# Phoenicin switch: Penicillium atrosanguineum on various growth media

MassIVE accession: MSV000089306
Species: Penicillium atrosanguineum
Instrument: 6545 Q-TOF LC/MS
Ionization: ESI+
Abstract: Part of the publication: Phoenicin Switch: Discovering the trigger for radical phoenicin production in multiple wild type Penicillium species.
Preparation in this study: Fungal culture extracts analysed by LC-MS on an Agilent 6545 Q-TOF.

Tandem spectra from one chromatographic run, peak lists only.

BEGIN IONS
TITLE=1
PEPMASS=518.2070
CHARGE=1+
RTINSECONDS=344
150.092 4
172.072 4
253.154 48
279.131 4
296.135 5
297.145 100
323.128 10
341.135 17
474.225 22
518.215 23
END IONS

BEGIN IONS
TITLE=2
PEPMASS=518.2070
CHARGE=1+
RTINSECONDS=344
86.096 27
119.084 18
143.087 45
150.091 100
164.983 29
171.037 15
188.073 20
218.081 17
257.120 46
295.128 24
END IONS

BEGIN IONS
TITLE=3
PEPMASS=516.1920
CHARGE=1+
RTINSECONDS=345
187.073 1
295.130 100
296.128 1
321.108 4
339.120 14
516.199 16
END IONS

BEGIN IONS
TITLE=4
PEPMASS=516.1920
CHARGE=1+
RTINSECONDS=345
105.069 5
107.048 3
121.064 12
123.042 4
132.054 8
150.092 9
186.064 31
200.112 8
295.130 100
321.112 3
END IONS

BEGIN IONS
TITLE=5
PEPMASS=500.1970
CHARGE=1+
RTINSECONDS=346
93.069 2
123.080 1
226.100 2
256.095 100
267.101 2
394.125 3
455.841 1
456.212 43
457.217 2
500.202 55
END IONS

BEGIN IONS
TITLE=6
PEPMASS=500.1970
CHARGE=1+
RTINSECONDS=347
60.043 1
201.128 2
255.088 2
256.095 100
257.096 3
349.161 3
394.126 3
456.212 57
457.216 5
500.204 63
END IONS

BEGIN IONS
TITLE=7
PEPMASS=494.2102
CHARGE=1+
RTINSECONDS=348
150.091 37
196.096 100
227.108 11
243.101 87
253.122 8
299.128 84
396.182 15
448.212 42
476.206 89
494.217 59
END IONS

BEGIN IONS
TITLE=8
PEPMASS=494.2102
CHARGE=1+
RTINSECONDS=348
150.091 53
165.054 6
175.074 8
196.097 24
215.106 12
243.101 100
253.122 7
271.133 8
299.127 26
396.177 6
END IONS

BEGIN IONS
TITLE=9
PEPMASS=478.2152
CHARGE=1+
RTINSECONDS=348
159.117 7
199.111 39
201.127 15
210.104 6
227.106 77
234.113 68
245.117 100
442.202 8
460.212 32
478.221 34
END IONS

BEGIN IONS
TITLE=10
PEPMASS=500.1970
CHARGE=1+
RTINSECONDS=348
203.107 2
256.094 100
257.092 2
337.132 3
350.139 2
377.089 2
394.128 4
456.213 50
457.212 2
500.203 68
END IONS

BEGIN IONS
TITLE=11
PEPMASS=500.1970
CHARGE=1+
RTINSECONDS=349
84.958 6
122.044 5
136.075 13
153.065 8
155.084 5
184.089 16
187.111 9
227.110 5
237.061 13
256.095 100
END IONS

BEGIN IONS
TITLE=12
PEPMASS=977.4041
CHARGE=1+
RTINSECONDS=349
256.094 39
349.174 1
456.214 46
457.224 3
500.203 100
501.205 8
501.337 1
589.258 2
841.419 2
END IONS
